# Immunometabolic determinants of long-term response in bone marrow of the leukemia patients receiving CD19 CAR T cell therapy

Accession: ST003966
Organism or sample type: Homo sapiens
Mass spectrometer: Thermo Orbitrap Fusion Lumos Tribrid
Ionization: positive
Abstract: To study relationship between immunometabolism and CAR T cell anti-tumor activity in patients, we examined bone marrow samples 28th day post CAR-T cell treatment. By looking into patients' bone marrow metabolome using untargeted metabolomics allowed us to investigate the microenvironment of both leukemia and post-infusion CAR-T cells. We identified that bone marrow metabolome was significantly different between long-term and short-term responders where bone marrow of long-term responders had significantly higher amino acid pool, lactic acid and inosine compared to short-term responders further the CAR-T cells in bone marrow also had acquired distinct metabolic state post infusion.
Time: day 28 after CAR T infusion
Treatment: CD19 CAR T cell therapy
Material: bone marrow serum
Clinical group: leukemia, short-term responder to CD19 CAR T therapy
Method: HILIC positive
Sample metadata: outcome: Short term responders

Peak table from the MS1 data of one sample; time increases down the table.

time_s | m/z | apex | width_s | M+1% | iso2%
345 | 153.0407 | 9.4e5 | 5 | 14 | -
345 | 130.0611 | 7.1e5 | 6 | - | -
345 | 153.0537 | 3.6e5 | 4 | - | -
345 | 105.1099 | 3.5e5 | 3 | - | -
345 | 197.1284 | 2.9e5 | 14 | - | -
345 | 135.0301 | 2.8e5 | 5 | - | -
345 | 287.2371 | 2.1e5 | 3 | - | -
345 | 110.0349 | 1.7e5 | 4 | - | -
346 | 675.4065 | 1.1e6 | 2 | 38 | -
346 | 240.1020 | 5.5e5 | 8 | 23 | -
346 | 201.1638 | 4.0e5 | 3 | - | -
346 | 228.0198 | 2.6e5 | 22 | - | -
346 | 560.1142 | 2.3e5 | 3 | - | -
346 | 697.3887 | 1.9e5 | 2 | 33 | -
346 | 296.1208 | 1.9e5 | 2 | - | -
346 | 508.3740 | 2.0e6 | 2 | 29 | -
346 | 158.1539 | 1.8e6 | 4 | 9 | -
346 | 339.2681 | 1.5e6 | 2 | 32 | -
346 | 321.2577 | 5.1e5 | 2 | - | -
346 | 488.2764 | 3.1e5 | 2 | - | -
346 | 91.0542 | 3.1e5 | 3 | - | -
346 | 330.2274 | 2.8e5 | 3 | - | -
346 | 302.1964 | 2.8e5 | 6 | - | -
346 | 178.2864 | 2.6e5 | 6 | - | -
346 | 479.2280 | 2.2e5 | 3 | - | -
346 | 494.2851 | 1.7e5 | 6 | - | -
347 | 151.0866 | 1.3e6 | 3 | - | -
347 | 526.2643 | 9.3e5 | 2 | - | -
347 | 463.2325 | 7.2e5 | 2 | - | -
347 | 271.1653 | 3.9e5 | 3 | - | -
347 | 200.9966 | 3.2e5 | 22 | - | -
347 | 289.2529 | 3.0e5 | 2 | - | -
347 | 462.2678 | 1.8e5 | 4 | - | -
348 | 299.1392 | 7.6e5 | 4 | 23 | -
348 | 332.2432 | 5.7e5 | 3 | - | -
348 | 132.1019 | 2.5e5 | 6 | - | -
348 | 119.1260 | 2.3e5 | 18 | - | -
348 | 234.1966 | 1.9e5 | 15 | - | -
349 | 140.0019 | 1.1e6 | 15 | - | -
349 | 585.2705 | 4.0e5 | 4 | 53 | -
349 | 72.0807 | 3.5e5 | 3 | - | -
349 | 304.0565 | 3.5e5 | 5 | - | -
349 | 88.0757 | 3.1e5 | 8 | - | -
349 | 74.0982 | 2.0e5 | 6 | - | -
350 | 190.0499 | 4.7e5 | 3 | - | -
351 | 199.0012 | 7.5e5 | 25 | - | -
351 | 347.1677 | 4.9e5 | 3 | - | -
351 | 537.8788 | 3.3e5 | 5 | - | -
351 | 391.1941 | 2.6e5 | 3 | - | -
351 | 554.9050 | 1.8e5 | 12 | - | -
351 | 158.0125 | 1.8e5 | 18 | - | -
351 | 124.0869 | 1.6e6 | 7 | - | -
351 | 120.0807 | 8.0e5 | 5 | 9 | 18
351 | 181.0285 | 6.6e5 | 20 | 7 | -
351 | 118.0862 | 5.8e5 | 5 | - | -
351 | 386.2386 | 4.8e5 | 4 | 25 | -
351 | 342.2122 | 4.2e5 | 4 | - | -
351 | 170.9698 | 1.7e5 | 4 | - | -
352 | 129.1022 | 1.0e6 | 3 | 6 | -
352 | 126.1364 | 6.2e5 | 3 | - | -
352 | 430.2647 | 4.2e5 | 4 | 20 | -
352 | 88.0757 | 3.6e5 | 11 | - | -
352 | 474.2906 | 3.2e5 | 4 | 18 | -
352 | 137.0455 | 3.0e5 | 2 | - | -
352 | 156.9840 | 2.8e5 | 4 | - | -
352 | 137.1073 | 2.3e5 | 5 | - | -
352 | 303.1418 | 2.1e5 | 4 | - | -
352 | 518.3184 | 1.7e5 | 5 | - | -
352 | 337.1427 | 1.6e5 | 4 | - | -
353 | 532.2514 | 7.2e5 | 6 | 39 | 9
353 | 221.0922 | 5.9e5 | 23 | - | -
353 | 490.2070 | 2.7e5 | 2 | - | -
353 | 301.1185 | 2.6e5 | 6 | 16 | -
353 | 261.0677 | 2.5e5 | 5 | - | -
353 | 220.1081 | 2.3e5 | 4 | - | -
353 | 160.1332 | 2.3e5 | 6 | - | -
353 | 137.0458 | 7.8e5 | 4 | - | -
353 | 80.1309 | 4.2e5 | 8 | - | -
353 | 85.0760 | 3.0e5 | 2 | - | -
353 | 281.1594 | 2.0e5 | 5 | - | -
353 | 116.0706 | 2.0e5 | 39 | - | -
353 | 298.1862 | 1.6e5 | 7 | - | -
354 | 105.1105 | 1.0e6 | 4 | - | -
354 | 124.0757 | 2.9e5 | 7 | - | -
354 | 85.0760 | 4.8e5 | 2 | - | -
356 | 107.0490 | 2.2e5 | 2 | - | -
356 | 115.0866 | 2.1e5 | 4 | - | -
357 | 83.0604 | 5.5e5 | 2 | - | -
357 | 141.9991 | 2.2e5 | 6 | - | -
358 | 105.1103 | 6.4e5 | 4 | - | -
358 | 265.1770 | 1.3e6 | 7 | 12 | -
358 | 106.0862 | 3.2e5 | 4 | - | -
358 | 206.1400 | 2.8e5 | 11 | - | -
358 | 207.1240 | 2.4e5 | 6 | 11 | -
359 | 170.1288 | 3.7e5 | 5 | 12 | -
360 | 156.1131 | 4.4e5 | 4 | 6 | -
362 | 246.1701 | 9.8e5 | 6 | 14 | -
363 | 304.2120 | 4.3e5 | 3 | 17 | -
363 | 283.0500 | 4.1e5 | 8 | - | -
363 | 713.0664 | 1.2e6 | 8 | 9 | 75
363 | 179.0406 | 1.1e6 | 8 | - | -
363 | 711.0694 | 1.0e6 | 8 | 9 | -
363 | 338.0503 | 7.8e5 | 9 | - | -
363 | 285.0471 | 7.3e5 | 8 | - | -
363 | 340.0472 | 6.4e5 | 9 | - | -
363 | 717.0604 | 5.1e5 | 8 | 7 | 44
363 | 709.0723 | 4.9e5 | 8 | 7 | -
363 | 446.0537 | 2.3e5 | 9 | 29 | 54
363 | 342.0443 | 2.3e5 | 9 | - | -
363 | 102.1277 | 2.1e5 | 8 | 8 | -
363 | 339.0486 | 2.1e5 | 9 | - | -
363 | 444.0567 | 1.7e5 | 8 | 48 | -
364 | 177.0436 | 1.1e6 | 8 | - | -
364 | 287.0442 | 4.6e5 | 8 | - | -
364 | 181.0377 | 3.5e5 | 8 | - | -
364 | 336.0533 | 3.3e5 | 9 | - | -
364 | 391.0536 | 1.8e5 | 7 | - | -
364 | 393.0506 | 1.7e5 | 8 | - | -
364 | 319.1654 | 1.9e5 | 4 | - | -
366 | 208.1161 | 8.6e5 | 5 | 10 | -
366 | 207.1128 | 4.8e5 | 4 | - | -
367 | 254.0594 | 1.6e6 | 3 | 10 | 4
367 | 430.0914 | 1.4e6 | 2 | 15 | -
367 | 144.9822 | 9.1e5 | 8 | 5 | 47
367 | 464.1912 | 6.7e5 | 3 | 25 | 6
367 | 124.0757 | 6.7e5 | 5 | 7 | -
367 | 111.0553 | 4.7e5 | 7 | - | -
367 | 170.1288 | 4.4e5 | 8 | - | -
367 | 80.1309 | 4.3e5 | 5 | - | -
367 | 106.0862 | 4.1e5 | 4 | - | -
367 | 152.0706 | 3.5e5 | 4 | - | -
367 | 447.1180 | 3.0e5 | 3 | 16 | -
367 | 589.3017 | 2.5e5 | 2 | - | -
368 | 124.0869 | 7.7e5 | 5 | - | -
368 | 537.3660 | 7.2e5 | 3 | 29 | -
368 | 83.0603 | 6.8e5 | 5 | - | -
368 | 130.0498 | 3.5e5 | 2 | - | -
368 | 202.2166 | 1.9e5 | 34 | - | -
368 | 361.2737 | 3.0e5 | 3 | 27 | -
368 | 603.2927 | 2.9e5 | 3 | 37 | -
368 | 74.0600 | 2.5e5 | 7 | - | -
368 | 117.0481 | 2.4e5 | 2 | - | -
368 | 621.3028 | 1.7e5 | 3 | - | -
370 | 114.0661 | 2.7e5 | 7 | - | -
371 | 118.0862 | 7.4e5 | 6 | - | -
371 | 199.1012 | 6.3e5 | 8 | 10 | 6
371 | 151.0390 | 3.8e5 | 3 | - | -
371 | 337.2738 | 2.9e5 | 3 | 22 | -
371 | 579.2925 | 2.4e5 | 3 | 28 | -
371 | 175.0714 | 2.3e5 | 7 | - | -
371 | 182.0747 | 2.3e5 | 8 | - | -
371 | 226.0712 | 2.0e5 | 3 | - | -
371 | 284.1704 | 1.9e5 | 4 | - | -
371 | 246.1086 | 1.7e5 | 4 | - | -
372 | 246.1238 | 5.7e5 | 4 | 15 | -
372 | 267.1436 | 2.3e5 | 5 | - | -
372 | 438.2976 | 1.9e5 | 2 | - | -
372 | 173.1285 | 1.4e6 | 7 | 9 | -
372 | 114.0662 | 3.8e5 | 9 | - | -
373 | 430.0914 | 1.7e6 | 2 | 18 | -
373 | 184.0734 | 1.5e6 | 3 | - | -
373 | 104.1070 | 1.4e6 | 4 | - | -
373 | 531.3166 | 1.3e6 | 3 | 24 | -
373 | 265.1183 | 1.3e6 | 2 | - | -
373 | 124.0869 | 8.3e5 | 5 | - | -
373 | 532.2513 | 7.4e5 | 44 | 33 | -
373 | 146.1176 | 6.4e5 | 6 | - | -
373 | 452.0733 | 5.4e5 | 2 | - | -
373 | 447.1179 | 4.1e5 | 2 | - | -
373 | 118.1226 | 4.1e5 | 7 | - | -
373 | 244.1544 | 3.9e5 | 3 | - | -
373 | 144.1019 | 3.2e5 | 5 | - | -
373 | 266.1655 | 2.3e5 | 17 | - | -
373 | 285.0058 | 2.2e5 | 3 | - | -
373 | 283.0077 | 2.1e5 | 4 | - | -
374 | 126.1364 | 6.6e5 | 22 | 8 | -
374 | 132.1019 | 4.3e5 | 6 | - | -
375 | 118.0862 | 1.5e6 | 4 | - | -
375 | 124.0869 | 8.3e5 | 10 | 8 | -
375 | 83.0604 | 8.1e5 | 8 | - | -
375 | 101.0709 | 3.6e5 | 2 | - | -
375 | 100.1121 | 3.0e5 | 5 | - | -
375 | 156.9840 | 2.3e5 | 20 | - | -
375 | 162.1125 | 2.0e5 | 4 | - | -
375 | 326.1459 | 1.7e5 | 2 | - | -
376 | 267.1339 | 6.6e5 | 2 | 17 | -
376 | 304.1294 | 2.6e5 | 3 | - | -
376 | 106.0862 | 1.0e6 | 7 | - | -
376 | 149.0961 | 3.5e5 | 25 | - | -
376 | 99.0665 | 2.8e5 | 3 | - | -
377 | 299.1392 | 5.6e5 | 8 | 20 | -
377 | 112.0505 | 4.8e5 | 4 | - | -
377 | 244.0928 | 3.0e5 | 3 | - | -
377 | 139.9879 | 1.8e5 | 11 | - | -
377 | 134.1175 | 2.0e6 | 4 | 5 | -
377 | 245.0996 | 5.6e5 | 3 | - | -
377 | 223.1178 | 3.3e5 | 4 | - | -
377 | 444.3795 | 2.9e5 | 18 | - | -
377 | 88.0505 | 2.9e5 | 6 | - | -
377 | 85.0284 | 2.5e5 | 4 | - | -
377 | 253.1046 | 1.9e5 | 23 | - | -
377 | 113.0458 | 1.6e5 | 15 | - | -
378 | 414.3002 | 4.0e5 | 6 | 29 | -
379 | 103.0865 | 3.5e5 | 2 | - | -
380 | 105.0658 | 5.2e5 | 4 | - | -
380 | 481.3033 | 3.6e5 | 2 | 24 | -
380 | 283.0327 | 3.2e5 | 4 | - | -
381 | 412.2847 | 1.5e6 | 5 | 33 | -
381 | 466.3160 | 1.1e6 | 5 | 29 | -
381 | 380.2559 | 1.1e6 | 3 | 21 | -
381 | 430.2952 | 1.1e6 | 5 | 29 | -
381 | 209.0557 | 1.0e6 | 4 | 10 | -
381 | 488.2980 | 9.6e5 | 5 | 27 | -
381 | 483.3426 | 5.6e5 | 5 | 32 | -
381 | 448.3056 | 4.8e5 | 5 | 25 | -
381 | 289.0409 | 4.0e5 | 4 | - | -
381 | 264.2686 | 3.9e5 | 4 | 20 | -
381 | 155.0451 | 3.5e5 | 4 | - | -
381 | 179.0452 | 2.6e5 | 3 | - | -
381 | 87.0553 | 2.5e5 | 19 | - | -
381 | 402.2353 | 2.2e5 | 5 | - | -
381 | 116.0818 | 2.2e5 | 19 | - | -
381 | 337.2527 | 1.9e5 | 4 | - | -
381 | 143.1179 | 1.7e5 | 13 | - | -
381 | 504.2711 | 1.7e5 | 4 | - | -
381 | 103.0866 | 1.4e6 | 2 | 3 | -
381 | 83.0604 | 9.4e5 | 6 | - | -
381 | 142.0863 | 7.3e5 | 4 | - | -
381 | 115.0866 | 6.4e5 | 4 | - | -
381 | 129.1022 | 3.9e5 | 5 | - | -
381 | 496.3396 | 1.7e5 | 35 | 30 | -
381 | 358.2073 | 1.7e5 | 7 | - | -
382 | 362.0888 | 5.9e5 | 5 | 20 | -
382 | 81.0447 | 4.1e5 | 9 | - | -
382 | 245.9827 | 3.9e5 | 4 | - | -
382 | 377.1664 | 3.7e5 | 22 | - | -
382 | 211.1441 | 3.5e5 | 14 | 19 | -
382 | 204.0866 | 2.5e5 | 8 | - | -
382 | 165.1135 | 2.3e5 | 15 | - | -
382 | 225.1599 | 2.0e5 | 19 | - | -
382 | 89.0709 | 7.2e5 | 7 | - | -
382 | 114.0662 | 4.5e5 | 3 | - | -
382 | 197.1284 | 4.2e5 | 17 | 12 | -
382 | 97.0760 | 3.2e5 | 18 | - | -
382 | 144.0655 | 2.1e5 | 8 | - | -
382 | 86.0600 | 2.0e5 | 6 | - | -
382 | 238.1439 | 1.6e5 | 39 | - | -
383 | 246.1086 | 1.5e6 | 3 | 8 | -
383 | 125.1073 | 1.0e6 | 21 | 9 | -
383 | 244.0793 | 7.3e5 | 7 | - | -
383 | 314.1812 | 2.2e5 | 5 | - | -
383 | 268.0904 | 2.2e5 | 3 | - | -
383 | 152.0473 | 2.0e5 | 20 | - | -
383 | 256.1181 | 5.2e5 | 3 | 14 | -
383 | 151.0965 | 3.6e5 | 24 | - | -
383 | 239.1490 | 3.3e5 | 45 | - | -
383 | 178.2874 | 2.1e5 | 3 | - | -
383 | 138.0550 | 1.7e5 | 5 | - | -
384 | 378.2404 | 4.5e5 | 3 | 21 | -
384 | 291.2532 | 2.3e5 | 44 | - | -
385 | 74.0964 | 2.0e6 | 29 | - | -
385 | 124.0869 | 8.3e5 | 4 | - | -
385 | 206.1400 | 5.8e5 | 13 | - | -
385 | 207.1240 | 4.3e5 | 14 | - | -
385 | 139.1230 | 3.2e5 | 45 | 11 | -
385 | 202.1801 | 1.8e5 | 26 | - | -
385 | 80.9478 | 1.9e5 | 15 | - | -
386 | 89.0345 | 1.2e6 | 6 | - | -
386 | 191.0849 | 5.2e5 | 5 | - | -
386 | 170.1176 | 5.1e5 | 4 | 11 | -
386 | 124.0757 | 3.5e5 | 5 | - | -
386 | 181.0285 | 8.0e5 | 28 | 8 | -
386 | 257.2265 | 5.1e5 | 5 | 21 | -
387 | 140.0019 | 1.2e6 | 21 | - | -
388 | 106.0862 | 1.3e6 | 4 | - | -
388 | 216.1707 | 3.8e5 | 3 | - | -
388 | 162.9070 | 2.0e5 | 8 | - | -
389 | 200.0230 | 2.8e5 | 13 | - | -
389 | 118.0651 | 1.1e6 | 2 | - | -
389 | 537.8789 | 2.9e5 | 15 | - | -
389 | 296.1495 | 2.2e5 | 3 | - | -
389 | 203.1026 | 1.6e5 | 2 | - | -
390 | 246.0908 | 5.9e5 | 4 | - | -
390 | 104.0818 | 5.7e5 | 3 | - | -
390 | 211.0535 | 5.1e5 | 8 | - | -
391 | 114.0662 | 4.4e5 | 22 | - | -
391 | 122.0963 | 3.3e5 | 50 | - | -
391 | 554.9054 | 2.2e5 | 16 | - | -
391 | 205.0456 | 1.9e5 | 3 | - | -
391 | 204.0196 | 1.8e5 | 7 | - | -
391 | 193.0948 | 1.7e5 | 3 | - | -
391 | 200.1281 | 6.6e5 | 5 | - | -
391 | 336.0489 | 4.5e5 | 5 | - | -
391 | 127.0978 | 3.9e5 | 8 | - | -
391 | 370.1155 | 3.9e5 | 5 | - | -
391 | 371.1188 | 3.0e5 | 6 | - | -
391 | 178.2882 | 2.9e5 | 5 | - | -
391 | 84.0807 | 2.7e5 | 7 | - | -
391 | 139.9879 | 2.2e5 | 14 | - | -
391 | 265.0575 | 2.2e5 | 7 | - | -
391 | 283.0306 | 1.9e5 | 6 | - | -
391 | 253.1281 | 1.8e5 | 3 | - | -
391 | 275.1102 | 1.8e5 | 5 | - | -
391 | 408.1799 | 1.7e5 | 7 | - | -
391 | 536.1975 | 1.7e5 | 4 | - | -
392 | 119.0685 | 1.8e6 | 5 | 7 | 8
392 | 249.0611 | 1.2e6 | 5 | 11 | -
392 | 221.0922 | 9.9e5 | 21 | 16 | -
392 | 254.1612 | 9.1e5 | 3 | - | -
392 | 132.0525 | 9.0e5 | 5 | 9 | -
392 | 150.0631 | 8.0e5 | 5 | - | -
392 | 91.0542 | 7.6e5 | 3 | - | -
392 | 92.0575 | 6.0e5 | 5 | - | -
392 | 108.0524 | 5.9e5 | 6 | - | -
392 | 149.0597 | 5.6e5 | 5 | - | -
392 | 131.0491 | 4.9e5 | 5 | - | -
392 | 130.0651 | 4.8e5 | 5 | - | -
392 | 276.1805 | 4.6e5 | 4 | - | -
392 | 107.0491 | 4.0e5 | 6 | - | -
392 | 117.0572 | 4.0e5 | 4 | - | -
392 | 143.0729 | 3.8e5 | 4 | - | -
392 | 168.0863 | 3.3e5 | 5 | - | -
392 | 142.0651 | 2.6e5 | 3 | - | -
392 | 335.0455 | 2.4e5 | 6 | - | -
392 | 175.0866 | 2.1e5 | 7 | - | -
392 | 160.0756 | 2.0e5 | 3 | - | -
392 | 285.0945 | 1.7e5 | 42 | - | -
392 | 409.1264 | 1.7e5 | 4 | - | -
392 | 389.0917 | 1.6e5 | 5 | - | -
392 | 144.0808 | 1.9e6 | 4 | - | -
392 | 243.0531 | 1.8e6 | 3 | 13 | -
392 | 218.0924 | 1.4e6 | 4 | 12 | -
392 | 132.0807 | 9.0e5 | 4 | 9 | -
392 | 170.0599 | 8.2e5 | 4 | - | -
392 | 126.1364 | 6.1e5 | 6 | - | -
392 | 145.0760 | 5.7e5 | 5 | - | -
392 | 409.1869 | 5.1e5 | 3 | - | -
392 | 228.0198 | 3.9e5 | 22 | - | -
392 | 145.0841 | 3.8e5 | 5 | - | -
392 | 308.1476 | 3.7e5 | 3 | - | -
392 | 206.0945 | 3.0e5 | 3 | - | -
392 | 157.0760 | 2.6e5 | 4 | - | -
392 | 243.0741 | 2.3e5 | 6 | - | -
392 | 219.0766 | 2.3e5 | 3 | - | -
392 | 348.9863 | 2.2e5 | 3 | - | -
392 | 337.1427 | 2.0e5 | 8 | - | -
393 | 80.1310 | 6.0e5 | 22 | - | -
393 | 122.0811 | 5.3e5 | 9 | - | -
393 | 115.0542 | 2.0e5 | 5 | - | -
393 | 269.0995 | 1.6e5 | 40 | - | -
393 | 199.0012 | 1.0e6 | 13 | - | -
393 | 163.0536 | 7.1e5 | 8 | - | -
393 | 167.0934 | 5.0e5 | 3 | - | -
393 | 152.0706 | 5.0e5 | 16 | - | -
393 | 200.9966 | 4.9e5 | 13 | - | -
393 | 121.0867 | 3.8e5 | 6 | - | -
393 | 157.9746 | 2.6e5 | 13 | - | -
393 | 352.3058 | 1.6e5 | 43 | - | -
394 | 133.1051 | 1.3e6 | 2 | - | -
394 | 125.1072 | 7.2e5 | 4 | - | -
394 | 210.0502 | 2.9e5 | 8 | - | -
394 | 279.0387 | 1.9e5 | 6 | - | -
394 | 203.1220 | 1.7e5 | 8 | - | -
395 | 230.1864 | 5.3e5 | 3 | - | -
395 | 167.0739 | 3.9e5 | 3 | - | -
395 | 266.1387 | 2.9e5 | 13 | - | -
395 | 301.0616 | 1.9e5 | 6 | - | -
395 | 430.1617 | 1.6e5 | 11 | - | -
395 | 130.1590 | 2.7e5 | 43 | - | -
395 | 279.0840 | 2.5e5 | 3 | - | -
395 | 445.1775 | 2.0e5 | 21 | - | -
396 | 220.1334 | 1.7e5 | 23 | - | -
396 | 202.1186 | 1.9e6 | 8 | - | -
396 | 192.0655 | 1.4e6 | 3 | 12 | -
396 | 118.1224 | 1.3e6 | 4 | - | -
396 | 80.1309 | 6.4e5 | 6 | - | -
396 | 94.0651 | 5.6e5 | 5 | - | -
396 | 136.0757 | 5.0e5 | 4 | 15 | -
396 | 166.1568 | 4.2e5 | 5 | - | -
396 | 177.0693 | 2.9e5 | 5 | - | -
396 | 120.0443 | 1.7e5 | 5 | - | -
396 | 133.0989 | 1.7e5 | 5 | - | -
397 | 126.1364 | 7.1e5 | 27 | - | -
397 | 525.3296 | 4.9e5 | 3 | 35 | -
397 | 231.0741 | 4.9e5 | 5 | - | -
397 | 253.0561 | 4.7e5 | 4 | - | -
397 | 121.1574 | 2.5e5 | 6 | - | -
397 | 174.0550 | 1.7e5 | 5 | - | -
397 | 202.1550 | 1.8e6 | 5 | 11 | -
397 | 219.0265 | 3.7e5 | 4 | - | -
397 | 176.0658 | 3.7e5 | 6 | - | -
397 | 180.0492 | 2.4e5 | 5 | - | -
397 | 158.0672 | 2.4e5 | 13 | - | -
397 | 182.0578 | 2.4e5 | 4 | - | -
397 | 230.1394 | 1.9e5 | 5 | - | -
398 | 178.0863 | 5.4e5 | 3 | - | -
398 | 261.1809 | 3.5e5 | 3 | - | -
398 | 189.1450 | 2.9e5 | 5 | - | -
398 | 126.0661 | 2.7e5 | 4 | - | -
398 | 258.1084 | 2.1e5 | 2 | - | -
